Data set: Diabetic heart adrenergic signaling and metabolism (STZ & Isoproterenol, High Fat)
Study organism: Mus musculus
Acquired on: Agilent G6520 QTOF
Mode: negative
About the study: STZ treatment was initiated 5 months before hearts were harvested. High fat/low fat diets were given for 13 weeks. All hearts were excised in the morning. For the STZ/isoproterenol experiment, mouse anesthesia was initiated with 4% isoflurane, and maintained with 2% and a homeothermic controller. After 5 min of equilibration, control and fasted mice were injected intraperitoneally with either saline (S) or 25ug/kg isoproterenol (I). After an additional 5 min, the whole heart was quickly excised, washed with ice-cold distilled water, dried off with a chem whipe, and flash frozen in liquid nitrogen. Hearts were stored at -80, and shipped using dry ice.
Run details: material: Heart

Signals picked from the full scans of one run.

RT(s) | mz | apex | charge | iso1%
96 | 599.529 | 2.2e3 | 1 | 49
100 | 345.091 | 5.8e3 | 1 | 24
100 | 122.969 | 4.8e3 | - | -
100 | 325.026 | 3.7e3 | - | -
100 | 388.135 | 2.5e3 | - | -
100 | 176.048 | 2.1e3 | - | -
100 | 331.105 | 1.8e3 | - | -
100 | 515.283 | 1.8e3 | - | -
101 | 116.967 | 1.9e3 | - | -
101 | 329.096 | 1.8e3 | - | -
101 | 489.279 | 1.7e3 | - | -
101 | 276.053 | 1.6e3 | - | -
102 | 247.044 | 5.0e3 | 1 | 16
102 | 325.022 | 4.4e3 | 1 | 26
102 | 274.053 | 4.1e3 | - | -
102 | 487.284 | 2.7e3 | - | -
102 | 339.037 | 2.1e3 | - | -
102 | 470.257 | 1.9e3 | - | -
103 | 232.926 | 5.0e3 | 1 | 18
103 | 188.940 | 2.7e3 | - | -
103 | 286.911 | 1.7e3 | - | -
103 | 472.252 | 1.7e3 | - | -
104 | 208.935 | 1.7e3 | - | -
105 | 141.018 | 3.3e3 | - | -
107 | 197.808 | 2.6e3 | - | -
108 | 966.001 | 1.8e3 | 1 | 25
111 | 195.812 | 2.2e3 | - | -
112 | 433.296 | 2.3e3 | - | -
114 | 352.322 | 2.4e3 | - | -
114 | 723.341 | 1.6e3 | 1 | 49
115 | 621.320 | 5.7e3 | 1 | 39
115 | 350.308 | 2.9e3 | - | -
115 | 214.145 | 1.8e3 | - | -
116 | 389.292 | 1.3e4 | 1 | 28
116 | 585.343 | 1.2e4 | 1 | 39
117 | 242.177 | 7.3e4 | 1 | 15
117 | 255.233 | 3.8e4 | 1 | 18
118 | 157.124 | 4.9e4 | 1 | 10
118 | 487.274 | 1.8e3 | - | -
119 | 226.181 | 2.1e3 | - | -
120 | 223.134 | 3.4e3 | - | -
122 | 996.011 | 2.1e4 | 1 | 25
122 | 727.994 | 4.0e3 | 1 | 24
123 | 391.290 | 2.2e3 | - | -
124 | 398.327 | 3.1e3 | 1 | 33
124 | 108.997 | 3.0e3 | - | -
125 | 338.307 | 3.5e3 | 1 | 30
125 | 581.960 | 2.2e3 | - | -
126 | 308.296 | 5.4e4 | 1 | 24
127 | 417.323 | 1.6e5 | 1 | 24
127 | 59.015 | 4.0e4 | 1 | 2
127 | 334.312 | 1.8e4 | 1 | 27
127 | 723.595 | 4.3e3 | - | -
127 | 563.553 | 3.9e3 | 1 | 41
127 | 345.283 | 2.2e3 | - | -
128 | 283.265 | 5.7e5 | 1 | 18
128 | 405.158 | 1.5e4 | 1 | 31
128 | 401.326 | 9.9e3 | - | -
128 | 599.238 | 4.9e3 | 1 | 50
128 | 270.208 | 4.5e3 | 1 | 16
128 | 461.348 | 4.3e3 | - | -
128 | 329.288 | 3.6e3 | 1 | 25
128 | 285.100 | 3.6e3 | - | -
128 | 223.029 | 3.5e3 | - | -
128 | 641.573 | 3.0e3 | 1 | 50
128 | 551.347 | 3.0e3 | - | -
128 | 297.050 | 2.3e3 | - | -
128 | 239.061 | 2.2e3 | - | -
128 | 473.385 | 2.2e3 | - | -
128 | 479.179 | 2.1e3 | - | -
128 | 165.043 | 2.0e3 | - | -
128 | 552.347 | 1.9e3 | - | -
128 | 623.573 | 1.7e3 | 1 | 40
129 | 539.254 | 1.9e3 | - | -
129 | 165.041 | 1.8e3 | - | -
130 | 393.279 | 1.2e5 | 1 | 21
130 | 599.529 | 1.5e4 | 1 | 43
130 | 497.252 | 5.0e3 | 1 | 45
130 | 365.247 | 2.0e3 | - | -
130 | 268.802 | 1.8e3 | - | -
131 | 437.305 | 2.2e4 | 1 | 24
131 | 246.048 | 4.1e3 | - | -
131 | 828.649 | 3.1e3 | 1 | 58
131 | 509.362 | 1.9e3 | 1 | 47
132 | 366.339 | 6.5e4 | 1 | 25
132 | 426.360 | 2.6e4 | 1 | 28
132 | 348.327 | 4.3e3 | 1 | 31
132 | 571.462 | 2.6e3 | 1 | 46
132 | 446.331 | 1.6e3 | - | -
133 | 402.316 | 3.7e5 | 1 | 24
133 | 89.025 | 2.6e3 | - | -
133 | 681.531 | 1.8e3 | 1 | 56
133 | 934.701 | 1.7e3 | 1 | 53
133 | 602.275 | 1.6e3 | - | -
134 | 336.328 | 2.8e5 | 1 | 23
134 | 587.321 | 3.6e3 | 1 | 42
134 | 287.056 | 3.4e3 | - | -
134 | 376.297 | 2.2e3 | - | -
134 | 991.954 | 1.8e3 | 1 | 32
135 | 677.549 | 1.1e4 | 1 | 56
135 | 709.942 | 4.4e3 | 1 | 18
135 | 101.025 | 3.3e3 | - | -
136 | 955.973 | 3.2e5 | 1 | 20
136 | 372.304 | 5.0e3 | 1 | 34
136 | 712.639 | 3.5e3 | 1 | 59
136 | 421.308 | 2.8e3 | - | -
136 | 501.102 | 2.0e3 | 1 | 46
136 | 627.560 | 1.7e3 | 1 | 52
137 | 441.134 | 2.7e4 | 1 | 32
137 | 635.211 | 4.0e3 | 1 | 52
137 | 313.044 | 3.0e3 | - | -
137 | 841.967 | 2.9e3 | 1 | 22
138 | 245.044 | 4.7e4 | - | -
138 | 119.036 | 2.1e4 | - | -
138 | 247.041 | 1.8e4 | 1 | 10
138 | 411.109 | 1.7e4 | 1 | 20
138 | 367.245 | 1.4e4 | 1 | 28
138 | 116.929 | 1.4e4 | - | -
138 | 134.895 | 1.2e4 | - | -
138 | 209.067 | 8.6e3 | 1 | 10
138 | 258.922 | 7.0e3 | 1 | 19
138 | 136.893 | 4.2e3 | 1 | 13
138 | 330.920 | 2.4e3 | - | -
138 | 257.925 | 1.8e3 | - | -
139 | 519.112 | 6.9e3 | 1 | 29
139 | 393.099 | 2.7e3 | - | -
139 | 844.607 | 1.9e3 | 1 | 62
139 | 312.908 | 1.8e3 | - | -
139 | 870.623 | 1.7e3 | 1 | 57
140 | 93.035 | 8.5e3 | - | -
140 | 331.268 | 6.7e3 | 1 | 26
140 | 465.131 | 2.8e3 | 1 | 39
141 | 405.157 | 1.6e4 | 1 | 31
141 | 211.079 | 1.3e4 | 1 | 16
141 | 391.289 | 5.5e3 | 1 | 40
141 | 285.099 | 5.2e3 | 1 | 18
141 | 417.322 | 4.7e3 | 1 | 26
141 | 271.101 | 4.0e3 | - | -
141 | 289.057 | 3.6e3 | 1 | 29
141 | 121.040 | 1.6e3 | - | -
147 | 996.011 | 7.7e3 | 1 | 24
147 | 197.808 | 1.6e3 | - | -
159 | 255.089 | 9.7e3 | 1 | 18
159 | 375.132 | 5.5e3 | 1 | 26
178 | 421.228 | 1.1e5 | 1 | 22
178 | 479.186 | 2.6e3 | 1 | 24
181 | 241.074 | 6.9e3 | 1 | 23
182 | 351.222 | 2.4e3 | 1 | 19
182 | 337.207 | 1.7e3 | - | -
183 | 381.232 | 1.8e3 | - | -
184 | 307.196 | 3.5e3 | - | -
185 | 323.190 | 2.4e3 | 1 | 19
186 | 293.180 | 4.3e3 | - | -
186 | 367.222 | 2.1e3 | - | -
188 | 353.201 | 1.6e3 | 1 | 21
189 | 309.175 | 2.1e3 | - | -
190 | 279.164 | 2.5e3 | 1 | 25
193 | 349.206 | 4.2e3 | 1 | 22
193 | 364.359 | 2.2e3 | - | -
194 | 134.048 | 9.0e3 | 1 | 10
194 | 265.149 | 5.7e3 | 1 | 18
198 | 211.078 | 2.0e3 | - | -
201 | 325.185 | 6.5e3 | 1 | 21
204 | 311.170 | 8.3e3 | 1 | 20
210 | 297.154 | 4.6e3 | 1 | 17
221 | 176.046 | 1.7e3 | - | -
230 | 209.068 | 1.0e4 | 1 | 12
230 | 211.079 | 1.8e3 | - | -
231 | 443.137 | 2.5e3 | - | -
232 | 246.048 | 4.9e3 | - | -
233 | 248.047 | 1.8e3 | - | -
236 | 429.135 | 4.3e3 | - | -
237 | 312.045 | 2.6e3 | - | -
240 | 427.128 | 7.9e3 | - | -
240 | 426.131 | 2.1e3 | - | -
240 | 248.975 | 1.7e3 | - | -
241 | 245.044 | 5.4e4 | - | -
241 | 247.042 | 2.0e4 | - | -
241 | 314.044 | 1.7e3 | - | -
242 | 89.026 | 2.7e3 | - | -
244 | 313.042 | 9.8e3 | - | -
245 | 428.135 | 2.4e3 | - | -
245 | 248.045 | 1.9e3 | - | -
247 | 281.249 | 3.3e3 | 1 | 25
248 | 101.025 | 3.3e3 | - | -
250 | 391.020 | 2.9e3 | 1 | 27
255 | 269.249 | 3.5e3 | 1 | 20
258 | 283.265 | 1.3e5 | 1 | 20
258 | 211.080 | 2.0e3 | 1 | 22
259 | 255.234 | 8.3e4 | 1 | 17
265 | 241.218 | 3.2e3 | - | -
266 | 258.922 | 2.2e3 | 1 | 29
271 | 232.924 | 1.7e3 | - | -
275 | 227.203 | 5.9e3 | 1 | 15
282 | 311.296 | 2.2e3 | 1 | 22
289 | 135.032 | 1.9e3 | - | -
293 | 232.925 | 1.9e3 | - | -
298 | 199.170 | 1.7e3 | 1 | 24
313 | 247.041 | 2.5e3 | - | -
379 | 157.124 | 5.0e3 | - | -
407 | 258.922 | 2.4e3 | - | -
408 | 247.045 | 2.0e3 | - | -
416 | 959.974 | 1.7e3 | 1 | 22
421 | 143.108 | 2.1e3 | - | -
453 | 194.907 | 4.9e3 | - | -
453 | 283.267 | 2.4e3 | 1 | 32
457 | 207.070 | 7.7e3 | - | -
462 | 983.995 | 3.3e3 | 1 | 20
468 | 270.209 | 2.2e3 | 1 | 25
472 | 271.100 | 1.7e3 | - | -
474 | 176.046 | 2.5e3 | - | -
475 | 247.044 | 1.7e3 | - | -
479 | 225.113 | 4.2e3 | - | -
485 | 258.922 | 2.5e3 | - | -
490 | 175.044 | 1.6e4 | - | -
492 | 115.077 | 1.7e3 | - | -
502 | 264.158 | 2.4e3 | - | -
503 | 242.177 | 7.0e4 | 1 | 15
503 | 300.136 | 2.1e3 | - | -
504 | 278.152 | 2.3e3 | - | -
513 | 194.911 | 2.1e3 | - | -
524 | 233.045 | 2.1e3 | - | -
525 | 228.162 | 3.4e3 | - | -
529 | 233.003 | 2.0e3 | - | -
536 | 121.030 | 3.8e3 | - | -
550 | 214.145 | 2.5e3 | 1 | 23
553 | 198.962 | 1.6e3 | - | -
561 | 176.984 | 3.6e3 | - | -
563 | 450.815 | 1.8e3 | - | -
564 | 286.892 | 5.0e3 | - | -
564 | 180.927 | 4.7e3 | - | -
565 | 228.933 | 5.9e3 | - | -
565 | 238.886 | 4.1e3 | - | -
566 | 344.851 | 2.6e3 | - | -
567 | 246.899 | 9.0e3 | - | -
569 | 198.962 | 1.9e3 | - | -
570 | 354.859 | 1.6e3 | - | -
571 | 122.968 | 1.3e4 | - | -
571 | 294.905 | 5.0e3 | - | -
572 | 188.940 | 1.5e4 | - | -
572 | 412.819 | 1.9e3 | - | -
574 | 181.005 | 1.7e3 | - | -
574 | 404.806 | 1.7e3 | - | -
575 | 410.822 | 2.8e3 | - | -
575 | 392.856 | 2.6e3 | - | -
575 | 182.924 | 2.1e3 | - | -
575 | 164.978 | 2.0e3 | - | -
576 | 400.869 | 2.6e3 | - | -
578 | 162.961 | 2.6e3 | - | -
580 | 141.017 | 1.3e4 | - | -
580 | 248.896 | 3.2e3 | - | -
580 | 334.897 | 2.6e3 | - | -
580 | 156.955 | 1.6e3 | - | -
581 | 306.855 | 2.8e3 | - | -
581 | 458.827 | 1.9e3 | - | -
581 | 364.814 | 1.9e3 | - | -
582 | 240.882 | 3.1e3 | - | -
582 | 204.971 | 1.8e3 | - | -
583 | 352.863 | 4.5e3 | - | -
583 | 362.817 | 2.0e3 | - | -
584 | 116.966 | 4.7e3 | - | -
588 | 288.888 | 2.0e3 | - | -
588 | 402.810 | 1.7e3 | - | -
590 | 59.015 | 5.5e3 | - | -
591 | 200.890 | 3.3e3 | - | -
593 | 304.858 | 4.8e3 | - | -
595 | 198.893 | 4.8e3 | - | -
600 | 256.852 | 4.7e3 | - | -
600 | 260.846 | 1.7e3 | - | -
602 | 316.807 | 1.7e3 | - | -
603 | 94.926 | 2.8e3 | - | -
603 | 250.835 | 2.0e3 | - | -
604 | 92.929 | 4.8e3 | - | -
604 | 152.884 | 2.7e3 | - | -
604 | 268.802 | 2.3e3 | - | -
604 | 197.808 | 1.9e3 | - | -
605 | 258.849 | 4.4e3 | - | -
606 | 150.887 | 3.2e3 | - | -
613 | 410.822 | 2.1e3 | - | -
614 | 181.006 | 1.8e3 | - | -
614 | 288.889 | 1.6e3 | - | -
615 | 352.863 | 2.9e3 | - | -
616 | 188.940 | 1.2e4 | 1 | 5
616 | 162.961 | 2.3e3 | - | -
617 | 286.893 | 3.8e3 | - | -
617 | 294.904 | 3.0e3 | - | -
617 | 344.850 | 1.8e3 | - | -
620 | 400.868 | 1.6e3 | - | -
621 | 228.932 | 4.6e3 | - | -
645 | 437.087 | 1.3e4 | 1 | 20
645 | 459.070 | 2.0e3 | 1 | 23
695 | 163.025 | 2.0e3 | - | -
715 | 441.133 | 3.5e3 | - | -
718 | 443.133 | 1.8e3 | 1 | 33
721 | 247.043 | 3.1e3 | - | -
722 | 325.027 | 2.0e3 | - | -
746 | 274.053 | 2.0e3 | - | -
760 | 345.091 | 2.0e3 | - | -
769 | 195.048 | 1.6e3 | - | -
805 | 208.935 | 4.3e3 | - | -
816 | 197.808 | 2.0e3 | - | -
826 | 210.932 | 2.3e3 | - | -
836 | 232.925 | 1.2e4 | - | -
836 | 487.286 | 2.0e3 | - | -
836 | 325.027 | 1.7e3 | - | -
838 | 234.923 | 2.3e3 | - | -
840 | 233.925 | 2.4e3 | - | -
845 | 286.913 | 4.5e3 | - | -
846 | 288.910 | 2.3e3 | - | -
853 | 736.034 | 2.7e3 | - | -
854 | 619.996 | 4.2e3 | 1 | 19
854 | 576.031 | 3.4e3 | 1 | 28
855 | 540.056 | 6.6e5 | 1 | 18
855 | 662.103 | 6.2e4 | 1 | 26
855 | 562.037 | 5.1e4 | 1 | 20
855 | 408.012 | 5.8e3 | 1 | 14
855 | 684.083 | 5.0e3 | 1 | 24
855 | 426.023 | 4.0e3 | 1 | 16
855 | 328.047 | 3.8e3 | - | -
855 | 993.655 | 3.8e3 | 2 | 79
855 | 706.066 | 3.5e3 | 1 | 28
855 | 724.071 | 2.3e3 | 1 | 37
855 | 346.057 | 1.9e3 | - | -
855 | 584.018 | 1.9e3 | - | -
856 | 720.061 | 2.0e4 | 1 | 27
856 | 578.013 | 8.7e3 | 1 | 23
856 | 598.013 | 3.4e3 | 1 | 21
856 | 346.060 | 2.1e3 | - | -
856 | 448.005 | 1.7e3 | - | -
857 | 272.959 | 2.9e3 | - | -
875 | 207.069 | 2.3e3 | - | -
885 | 447.276 | 1.6e3 | - | -
890 | 325.024 | 1.8e3 | 1 | 18
893 | 194.908 | 5.7e3 | - | -
954 | 489.281 | 1.8e3 | - | -
956 | 196.905 | 1.7e3 | - | -
967 | 489.278 | 1.7e3 | - | -
975 | 447.275 | 1.7e3 | - | -
978 | 272.884 | 2.3e3 | - | -
982 | 449.291 | 1.9e3 | - | -
992 | 280.096 | 1.7e3 | - | -
995 | 807.991 | 2.1e3 | - | -
999 | 325.024 | 1.7e3 | - | -
1006 | 247.045 | 1.7e3 | - | -
1009 | 447.275 | 1.7e3 | - | -
1012 | 489.280 | 2.0e3 | - | -
1035 | 489.281 | 2.0e3 | - | -
1042 | 433.297 | 5.2e3 | - | -
1052 | 434.298 | 1.7e3 | - | -
1053 | 463.272 | 1.8e3 | - | -
1060 | 287.913 | 2.3e3 | - | -
1074 | 136.937 | 3.2e3 | - | -
1077 | 287.912 | 2.3e3 | - | -
1078 | 196.904 | 2.6e3 | - | -
1080 | 487.284 | 3.3e3 | - | -
1081 | 268.902 | 1.8e3 | - | -
1083 | 233.925 | 6.3e3 | - | -
1086 | 407.282 | 5.0e3 | - | -
1087 | 286.913 | 1.3e4 | - | -
1094 | 408.283 | 1.7e3 | - | -
1095 | 210.932 | 3.8e3 | - | -
1096 | 364.890 | 2.8e3 | - | -
1100 | 366.888 | 1.7e3 | - | -
1102 | 208.935 | 8.3e3 | - | -
1103 | 173.958 | 1.8e3 | - | -
1106 | 232.925 | 3.5e4 | - | -
1106 | 288.910 | 6.3e3 | - | -
1106 | 461.273 | 3.3e3 | - | -
1108 | 172.958 | 1.3e4 | - | -
1108 | 234.923 | 5.6e3 | - | -
1109 | 310.903 | 3.0e3 | - | -
1110 | 258.922 | 4.0e3 | - | -
1112 | 728.153 | 1.8e3 | - | -
1116 | 336.899 | 2.3e3 | - | -
1117 | 292.892 | 5.3e3 | - | -
1117 | 214.915 | 2.8e3 | - | -
1117 | 154.948 | 7.8e3 | - | -
1118 | 434.300 | 1.7e3 | - | -
1118 | 463.271 | 1.7e3 | - | -
1121 | 572.082 | 5.9e3 | 1 | 25
1123 | 73.033 | 4.1e3 | - | -
1124 | 117.023 | 4.5e4 | 1 | 5
1124 | 187.101 | 3.4e3 | - | -
1124 | 258.926 | 3.1e3 | - | -
1126 | 139.003 | 4.9e3 | - | -
1126 | 235.998 | 4.0e3 | - | -
1126 | 586.098 | 2.1e3 | 1 | 22
1126 | 680.115 | 1.7e3 | 1 | 29
1127 | 154.952 | 5.5e3 | - | -
1128 | 236.993 | 1.7e4 | - | -
1128 | 135.024 | 2.1e3 | - | -
1128 | 542.075 | 2.0e3 | 1 | 33
1129 | 315.973 | 2.6e3 | - | -
1131 | 275.031 | 3.4e4 | 1 | 10
1131 | 289.030 | 1.9e3 | - | -
1132 | 236.996 | 1.9e4 | - | -
1132 | 279.042 | 3.5e3 | - | -
1132 | 116.014 | 2.9e3 | - | -
1132 | 135.026 | 2.4e3 | - | -
1132 | 159.019 | 2.1e3 | - | -
